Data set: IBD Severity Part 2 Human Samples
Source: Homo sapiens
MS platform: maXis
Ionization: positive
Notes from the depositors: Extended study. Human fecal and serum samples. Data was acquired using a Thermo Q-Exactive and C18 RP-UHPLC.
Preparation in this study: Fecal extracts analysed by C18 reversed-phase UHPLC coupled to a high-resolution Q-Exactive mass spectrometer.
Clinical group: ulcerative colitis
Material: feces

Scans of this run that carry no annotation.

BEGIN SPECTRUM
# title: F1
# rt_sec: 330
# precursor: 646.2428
# Product m/z,Int.
102.0659,3
492.3163,5
530.2667,5
531.2564,3
532.3011,4
548.2688,9
549.2732,11
566.2769,8
584.2892,13
585.2900,5
628.2265,18
629.2280,6
643.9981,4
646.2371,100
END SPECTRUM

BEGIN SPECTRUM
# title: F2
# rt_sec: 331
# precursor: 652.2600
# Product m/z,Int.
142.9394,17
532.3033,100
533.3062,39
534.3109,5
554.2832,19
555.2880,10
572.2963,19
573.2948,14
652.2533,7
END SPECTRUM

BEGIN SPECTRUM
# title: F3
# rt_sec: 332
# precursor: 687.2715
# Product m/z,Int.
566.2755,6
567.2928,4
584.2769,4
628.2275,9
646.2372,100
647.2338,32
648.2355,8
664.2504,29
665.2514,19
END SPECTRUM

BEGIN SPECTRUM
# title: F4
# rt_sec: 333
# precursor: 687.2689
# Product m/z,Int.
135.0612,7
207.1004,6
274.2263,6
484.1148,5
500.2909,5
566.2750,6
584.2925,19
628.2219,7
646.2379,100
647.2411,33
648.2333,6
664.2493,29
665.2472,6
666.2579,11
END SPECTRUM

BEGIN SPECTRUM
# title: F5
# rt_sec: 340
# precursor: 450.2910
# Product m/z,Int.
148.0422,5
232.1347,82
233.1369,15
250.1449,100
251.1470,18
413.2630,12
END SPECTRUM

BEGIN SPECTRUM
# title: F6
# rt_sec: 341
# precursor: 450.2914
# Product m/z,Int.
232.1344,74
233.1380,11
250.1449,100
251.1488,15
413.2676,6
END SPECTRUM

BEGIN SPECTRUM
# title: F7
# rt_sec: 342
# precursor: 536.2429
# Product m/z,Int.
149.1337,12
154.9340,19
177.1675,16
397.2436,75
398.2454,20
415.2516,100
416.2595,33
433.2613,61
434.2643,14
451.2712,14
495.2092,60
496.2133,13
513.2197,26
514.2254,19
END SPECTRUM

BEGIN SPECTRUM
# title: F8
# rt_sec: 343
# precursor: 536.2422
# Product m/z,Int.
135.1172,14
172.9443,10
233.0853,11
269.1017,11
397.2440,83
398.2465,18
415.2515,100
416.2577,20
433.2655,32
451.2750,13
495.2109,68
496.2151,23
513.2186,29
514.2244,21
END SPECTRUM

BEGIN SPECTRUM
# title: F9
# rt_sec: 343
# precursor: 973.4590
# Product m/z,Int.
164.9205,5
256.8732,6
262.8860,9
274.8781,7
292.8997,8
359.2983,8
615.1598,22
616.1604,9
617.1542,9
621.1828,5
633.1694,100
634.1711,36
635.1704,9
664.3185,5
END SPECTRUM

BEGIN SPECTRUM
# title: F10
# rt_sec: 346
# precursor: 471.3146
# Product m/z,Int.
159.1212,4
427.2159,6
433.2290,5
445.2256,23
471.3079,100
END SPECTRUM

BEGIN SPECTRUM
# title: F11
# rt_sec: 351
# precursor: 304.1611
# Product m/z,Int.
88.0754,5
95.0860,9
107.0834,10
109.0992,6
135.1171,5
159.1196,5
181.1071,4
250.9720,6
284.3088,10
302.3056,100
END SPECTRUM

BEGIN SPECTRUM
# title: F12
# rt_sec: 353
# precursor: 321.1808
# Product m/z,Int.
135.1432,20
274.1318,50
283.1367,28
292.1407,100
END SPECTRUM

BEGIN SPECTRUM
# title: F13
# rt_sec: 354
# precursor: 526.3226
# Product m/z,Int.
145.1014,43
147.1176,11
149.1329,16
199.1481,12
201.1633,17
213.1634,13
215.1794,11
245.1553,9
309.2581,100
310.2612,32
319.2442,13
337.2531,29
355.2643,49
356.2655,11
END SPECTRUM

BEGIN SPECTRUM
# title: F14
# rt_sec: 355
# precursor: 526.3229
# Product m/z,Int.
135.1180,8
145.1006,29
147.1171,9
149.1327,15
199.1483,8
245.1538,8
309.2587,100
310.2634,19
319.2419,9
337.2536,20
338.2603,8
355.2645,30
356.2665,13
373.2745,10
END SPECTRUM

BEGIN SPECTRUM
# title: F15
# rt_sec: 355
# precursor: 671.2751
# Product m/z,Int.
550.2882,5
568.2971,6
630.2403,45
631.2447,16
648.2522,100
649.2524,38
650.2542,10
666.2640,8
END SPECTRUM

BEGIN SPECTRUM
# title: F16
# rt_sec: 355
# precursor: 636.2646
# Product m/z,Int.
142.9391,100
516.3101,37
517.3197,13
538.2903,21
556.3008,21
557.3042,8
636.2616,6
END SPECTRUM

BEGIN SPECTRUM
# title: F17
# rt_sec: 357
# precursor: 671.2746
# Product m/z,Int.
550.2864,6
568.2979,5
630.2431,49
631.2453,13
632.2394,5
648.2503,100
649.2537,37
650.2585,13
666.2625,13
667.2650,5
END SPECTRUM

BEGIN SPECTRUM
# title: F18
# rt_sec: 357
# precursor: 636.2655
# Product m/z,Int.
142.9392,100
144.9348,4
516.3090,46
517.3121,13
538.2940,16
539.2927,9
556.3002,19
557.3094,6
558.3133,4
636.2585,8
END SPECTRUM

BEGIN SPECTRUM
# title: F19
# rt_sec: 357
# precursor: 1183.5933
# Product m/z,Int.
494.3265,94
495.3292,33
496.3374,6
512.3384,100
513.3390,28
514.3442,6
1005.6552,6
1023.6661,39
1024.6691,18
1025.6799,14
1103.6107,4
END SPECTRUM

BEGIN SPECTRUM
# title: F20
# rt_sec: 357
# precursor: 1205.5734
# Product m/z,Int.
516.3082,100
517.3126,28
518.3163,11
534.3163,23
535.3304,11
1009.6092,9
1010.6331,7
1027.6312,7
1028.6482,5
1029.6685,4
1126.6062,5
END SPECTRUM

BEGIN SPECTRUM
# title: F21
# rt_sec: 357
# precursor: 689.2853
# Product m/z,Int.
494.3263,13
548.2474,14
549.2421,12
566.2531,13
569.2699,7
630.2390,35
631.2524,20
648.2505,100
649.2473,18
650.2521,20
652.2215,40
653.2256,8
670.2286,26
687.3934,7
END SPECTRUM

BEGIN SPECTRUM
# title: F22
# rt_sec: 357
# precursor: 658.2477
# Product m/z,Int.
164.9207,100
182.9339,7
435.2705,6
538.2915,24
555.2631,7
576.0963,7
578.2864,11
595.2862,6
613.3083,10
614.2607,11
631.3066,7
632.2751,12
633.2737,7
650.2872,6
END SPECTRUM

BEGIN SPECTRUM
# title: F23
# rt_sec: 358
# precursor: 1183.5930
# Product m/z,Int.
155.0726,4
494.3268,82
495.3311,47
496.3349,8
512.3394,100
513.3429,40
514.3434,9
1005.6440,5
1023.6671,40
1024.6676,24
1025.6683,8
END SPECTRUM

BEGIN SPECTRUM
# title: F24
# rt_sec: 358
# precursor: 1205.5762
# Product m/z,Int.
155.0727,5
494.3331,4
516.3071,100
517.3087,28
518.3151,6
534.3156,19
535.3265,6
1009.6196,8
1027.6346,9
1045.6478,6
1046.6476,5
1125.5876,11
1126.5907,7
1127.6074,5
END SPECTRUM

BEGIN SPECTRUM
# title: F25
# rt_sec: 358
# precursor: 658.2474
# Product m/z,Int.
164.9214,100
166.9164,6
538.2882,9
560.2701,9
578.2823,19
580.2451,6
596.3005,6
613.2982,7
614.2968,8
618.3466,7
631.3128,8
634.2750,7
651.2810,7
658.2418,11
END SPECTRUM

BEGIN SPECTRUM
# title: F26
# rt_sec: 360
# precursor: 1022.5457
# Product m/z,Int.
142.9388,6
357.2829,6
449.2550,6
494.3270,19
495.3298,9
529.2090,14
532.3218,12
547.2231,55
548.1610,6
548.2234,7
636.2552,43
637.2582,6
648.2537,10
1022.5345,100
END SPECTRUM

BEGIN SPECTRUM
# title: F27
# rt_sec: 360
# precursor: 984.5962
# Product m/z,Int.
494.3274,100
495.3322,35
496.3321,8
512.3387,17
513.3436,8
END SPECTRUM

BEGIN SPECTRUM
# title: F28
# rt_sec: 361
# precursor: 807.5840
# Product m/z,Int.
413.1903,13
413.2686,61
414.2708,16
415.2823,100
416.2845,16
433.2928,8
434.2928,4
END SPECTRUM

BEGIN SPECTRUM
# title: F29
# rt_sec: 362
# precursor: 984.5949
# Product m/z,Int.
494.2310,5
494.3285,100
495.3316,29
496.3277,6
512.3345,14
513.3417,8
END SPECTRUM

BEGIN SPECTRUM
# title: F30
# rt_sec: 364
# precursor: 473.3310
# Product m/z,Int.
83.0875,50
84.0827,40
105.0694,38
311.2582,64
343.0656,34
352.1359,33
447.2389,33
471.3095,100
END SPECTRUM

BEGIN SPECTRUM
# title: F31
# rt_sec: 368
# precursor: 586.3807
# Product m/z,Int.
121.1018,10
145.1005,21
159.1180,24
213.1662,14
227.1776,15
241.1950,13
253.1947,15
278.1401,23
379.2994,33
380.3087,19
532.3413,100
533.3452,49
534.3492,12
550.3544,13
END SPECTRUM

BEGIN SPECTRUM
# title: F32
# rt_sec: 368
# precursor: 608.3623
# Product m/z,Int.
200.9551,3
368.8565,3
480.1316,3
547.1536,3
590.3387,9
591.3439,4
592.3504,4
608.3550,100
END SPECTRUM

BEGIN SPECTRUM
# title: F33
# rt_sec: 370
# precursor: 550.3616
# Product m/z,Int.
121.1046,7
185.0949,7
220.9391,10
243.0047,7
288.9328,8
313.2195,7
447.3170,10
496.2794,7
532.3028,100
533.3069,33
548.2897,16
END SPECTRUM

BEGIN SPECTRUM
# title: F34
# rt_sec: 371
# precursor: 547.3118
# Product m/z,Int.
339.2671,18
340.2730,9
492.3117,100
493.3163,41
494.3261,9
510.3221,14
520.2877,23
520.7945,26
529.2976,17
529.7955,19
532.3049,44
533.3091,15
538.3004,13
538.8033,13
END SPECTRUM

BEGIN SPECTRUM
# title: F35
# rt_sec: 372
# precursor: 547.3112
# Product m/z,Int.
236.0907,10
321.2577,8
492.3114,100
493.3132,33
510.3203,12
520.2884,19
520.7889,20
521.2936,7
528.0989,14
529.2946,20
529.7928,16
530.2858,7
532.3028,59
533.3093,9
END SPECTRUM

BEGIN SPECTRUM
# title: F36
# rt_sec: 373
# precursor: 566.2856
# Product m/z,Int.
450.3432,4
498.5392,6
542.2645,5
563.3743,26
564.2572,7
564.3607,8
566.2787,100
END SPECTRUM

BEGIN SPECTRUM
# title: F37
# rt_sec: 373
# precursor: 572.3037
# Product m/z,Int.
135.1159,16
313.2701,12
342.1826,14
528.3123,12
532.2564,12
536.2696,16
553.2662,12
554.2899,20
555.2828,12
566.2903,19
570.2785,100
END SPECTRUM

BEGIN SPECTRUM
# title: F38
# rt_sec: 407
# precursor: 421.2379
# Product m/z,Int.
120.9675,4
141.0899,11
146.9816,79
203.0446,16
221.0556,55
321.1451,100
322.1491,15
421.2328,93
END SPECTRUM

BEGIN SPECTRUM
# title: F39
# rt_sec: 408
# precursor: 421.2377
# Product m/z,Int.
141.0890,13
146.9823,100
203.0454,16
221.0557,56
321.1448,75
322.1480,11
421.2333,88
END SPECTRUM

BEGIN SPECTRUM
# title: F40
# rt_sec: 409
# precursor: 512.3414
# Product m/z,Int.
107.0865,25
135.1172,47
136.0397,39
149.1324,27
159.1182,24
161.1324,24
177.1279,50
184.0737,25
236.0931,43
323.2735,48
341.2855,70
494.3285,62
495.3279,36
512.3367,100
END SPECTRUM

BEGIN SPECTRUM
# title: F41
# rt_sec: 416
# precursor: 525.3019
# Product m/z,Int.
165.0949,4
239.1277,4
416.2476,8
452.2710,9
455.2641,4
483.2410,6
489.2781,43
490.2769,24
507.2867,100
508.2929,44
509.2928,8
525.2964,11
END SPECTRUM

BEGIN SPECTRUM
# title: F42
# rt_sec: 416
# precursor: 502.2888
# Product m/z,Int.
397.2413,28
398.2439,6
415.2517,60
416.2548,12
433.2632,75
434.2649,17
435.2685,5
451.2728,100
452.2748,29
453.2829,6
END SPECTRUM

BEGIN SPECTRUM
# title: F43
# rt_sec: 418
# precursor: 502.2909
# Product m/z,Int.
397.2430,29
398.2470,4
415.2525,57
416.2552,13
417.2630,4
433.2621,68
434.2660,16
451.2731,100
452.2763,26
END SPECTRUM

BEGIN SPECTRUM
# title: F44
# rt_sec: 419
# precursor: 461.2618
# Product m/z,Int.
95.0859,7
137.1341,8
165.0903,18
397.2440,39
398.2475,12
399.2425,7
408.8224,7
415.2515,52
416.2556,19
433.2632,100
434.2696,11
451.2722,58
452.2793,15
459.3280,71
END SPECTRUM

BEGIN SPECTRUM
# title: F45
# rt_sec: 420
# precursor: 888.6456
# Product m/z,Int.
341.2841,12
494.3284,100
495.3318,37
496.3342,6
512.3380,42
513.3434,15
END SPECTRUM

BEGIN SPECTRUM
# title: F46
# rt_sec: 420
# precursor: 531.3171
# Product m/z,Int.
135.1163,9
236.0920,10
341.2821,35
342.2858,13
494.3284,100
495.3313,38
496.3310,15
512.3357,9
513.3026,28
513.8013,30
514.3046,13
516.3179,18
522.3099,34
522.8077,22
END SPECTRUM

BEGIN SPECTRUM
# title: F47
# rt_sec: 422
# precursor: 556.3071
# Product m/z,Int.
473.9820,3
512.3147,15
513.3151,11
530.3208,4
535.3112,4
556.3007,100
END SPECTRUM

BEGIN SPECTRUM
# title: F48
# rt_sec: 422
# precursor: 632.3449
# Product m/z,Int.
550.2801,65
551.2921,21
552.2905,5
568.2934,100
569.2988,43
570.3056,11
586.3078,83
587.3089,35
589.2473,5
591.3127,6
596.3209,11
614.3226,34
615.3265,14
616.3275,7
END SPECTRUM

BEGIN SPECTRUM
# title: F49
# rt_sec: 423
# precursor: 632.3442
# Product m/z,Int.
139.0072,5
393.2420,5
506.3018,9
532.2753,9
550.2862,52
551.2946,17
568.2941,100
569.2933,24
586.3038,95
587.3074,43
596.3149,25
597.3144,12
614.3258,53
615.3336,15
END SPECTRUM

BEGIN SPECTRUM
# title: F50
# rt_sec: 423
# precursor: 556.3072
# Product m/z,Int.
151.0767,6
275.1128,5
296.0853,5
512.3163,11
530.3176,8
554.3030,6
556.3000,100
END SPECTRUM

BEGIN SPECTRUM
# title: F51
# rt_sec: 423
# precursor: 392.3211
# Product m/z,Int.
71.0860,6
108.0443,100
109.0466,23
110.0600,69
111.0630,10
136.0412,29
178.0881,8
192.1011,10
206.1182,9
234.1417,8
248.1692,9
276.1972,11
374.3064,52
375.3162,10
END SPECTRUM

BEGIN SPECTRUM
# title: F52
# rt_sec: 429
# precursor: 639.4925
# Product m/z,Int.
321.2111,14
339.2214,71
340.2252,17
357.2320,100
358.2352,19
375.2422,45
376.2464,8
639.4877,30
END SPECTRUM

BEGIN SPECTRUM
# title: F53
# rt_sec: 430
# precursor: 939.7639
# Product m/z,Int.
345.2384,11
357.2329,5
639.4872,100
640.4905,42
641.4928,10
END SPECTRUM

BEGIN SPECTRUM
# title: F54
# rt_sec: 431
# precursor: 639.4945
# Product m/z,Int.
321.2115,13
339.2213,67
340.2254,13
357.2322,100
358.2361,20
375.2425,42
376.2479,8
639.4875,27
END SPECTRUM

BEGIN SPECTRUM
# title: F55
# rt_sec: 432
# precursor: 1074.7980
# Product m/z,Int.
480.2705,9
492.2665,5
774.5181,100
775.5223,46
776.5251,12
END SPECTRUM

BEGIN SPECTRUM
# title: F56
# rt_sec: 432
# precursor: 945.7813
# Product m/z,Int.
345.2389,100
346.2413,20
639.4888,5
640.4908,16
641.4944,18
642.4971,6
643.4826,7
645.5028,5
END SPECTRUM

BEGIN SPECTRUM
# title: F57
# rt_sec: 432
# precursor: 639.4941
# Product m/z,Int.
321.2109,17
339.2216,82
340.2251,15
357.2318,100
358.2357,19
375.2430,39
376.2456,10
639.4851,21
END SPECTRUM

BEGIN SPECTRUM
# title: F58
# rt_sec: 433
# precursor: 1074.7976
# Product m/z,Int.
480.2706,7
492.2635,5
774.5190,100
775.5222,43
776.5251,13
END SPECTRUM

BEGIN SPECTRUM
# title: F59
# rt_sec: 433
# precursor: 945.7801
# Product m/z,Int.
345.2389,100
346.2421,20
639.4892,6
640.4914,17
641.4935,23
642.4937,5
643.4811,8
645.5007,5
END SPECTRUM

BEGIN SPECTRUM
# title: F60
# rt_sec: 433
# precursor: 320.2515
# Product m/z,Int.
67.0533,42
95.0862,46
97.1010,49
107.0840,44
109.1002,67
121.1035,43
123.1169,100
135.1194,46
139.1100,33
181.1581,59
195.1724,36
247.2421,75
265.2529,73
287.1553,47
END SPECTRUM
